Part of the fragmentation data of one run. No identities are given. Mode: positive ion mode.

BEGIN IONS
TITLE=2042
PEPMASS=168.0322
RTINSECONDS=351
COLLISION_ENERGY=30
120.0808 100
121.0841 16
166.0860 5
END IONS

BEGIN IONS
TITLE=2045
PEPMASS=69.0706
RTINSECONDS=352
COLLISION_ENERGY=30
53.0031 100
53.0395 12
53.9983 5
54.0109 10
55.0187 7
67.0550 19
69.0706 62
END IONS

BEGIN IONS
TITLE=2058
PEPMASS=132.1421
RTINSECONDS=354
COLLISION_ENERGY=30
69.0706 7
86.0969 100
87.1002 7
END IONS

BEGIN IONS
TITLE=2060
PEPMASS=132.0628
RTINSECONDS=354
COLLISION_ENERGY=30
69.0706 7
86.0969 100
87.1002 6
END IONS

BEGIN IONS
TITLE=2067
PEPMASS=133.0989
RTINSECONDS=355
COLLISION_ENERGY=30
69.0706 7
86.0969 100
87.1002 8
88.1036 10
END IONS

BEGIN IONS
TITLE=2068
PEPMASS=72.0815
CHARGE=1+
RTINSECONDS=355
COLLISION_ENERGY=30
55.0551 81
56.0504 5
56.0584 4
57.0581 17
70.0658 11
72.0815 100
END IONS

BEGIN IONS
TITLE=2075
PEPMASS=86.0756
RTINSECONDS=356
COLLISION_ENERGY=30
56.0504 5
57.0582 20
58.0660 9
69.0706 100
70.0739 7
END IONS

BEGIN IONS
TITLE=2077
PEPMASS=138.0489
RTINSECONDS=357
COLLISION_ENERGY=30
73.0840 6
74.0873 5
90.1103 100
91.1136 78
END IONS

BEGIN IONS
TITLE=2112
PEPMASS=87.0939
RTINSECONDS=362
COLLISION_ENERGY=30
56.0503 6
57.0582 22
58.0660 10
69.0706 100
70.0740 7
71.0773 13
END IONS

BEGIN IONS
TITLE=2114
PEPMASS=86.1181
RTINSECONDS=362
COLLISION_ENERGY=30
56.0503 4
57.0581 21
58.0660 8
69.0706 100
70.0739 7
END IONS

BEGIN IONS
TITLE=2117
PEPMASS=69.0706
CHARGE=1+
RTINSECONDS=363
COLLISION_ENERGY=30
53.0031 100
53.0394 11
54.0109 7
55.0187 6
67.0549 21
69.0706 85
END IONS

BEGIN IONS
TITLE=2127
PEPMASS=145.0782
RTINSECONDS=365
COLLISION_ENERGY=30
60.0816 1
72.0815 1
74.0244 1
87.0445 1
100.0218 1
100.0855 1
116.0802 1
145.0782 100
END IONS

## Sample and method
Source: Mus musculus gut microbiota
Acquired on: Thermo Q Exactive Orbitrap
Treatment: 13C-inulin
Dose: 4 g/L
Material: culture medium of fecal microbiota
Time: 24 h
Method: HILIC positive mode
This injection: chromatography: HILIC; SeQuant ZIC-HILIC (150 x 2.1mm, 5um)
Dataset: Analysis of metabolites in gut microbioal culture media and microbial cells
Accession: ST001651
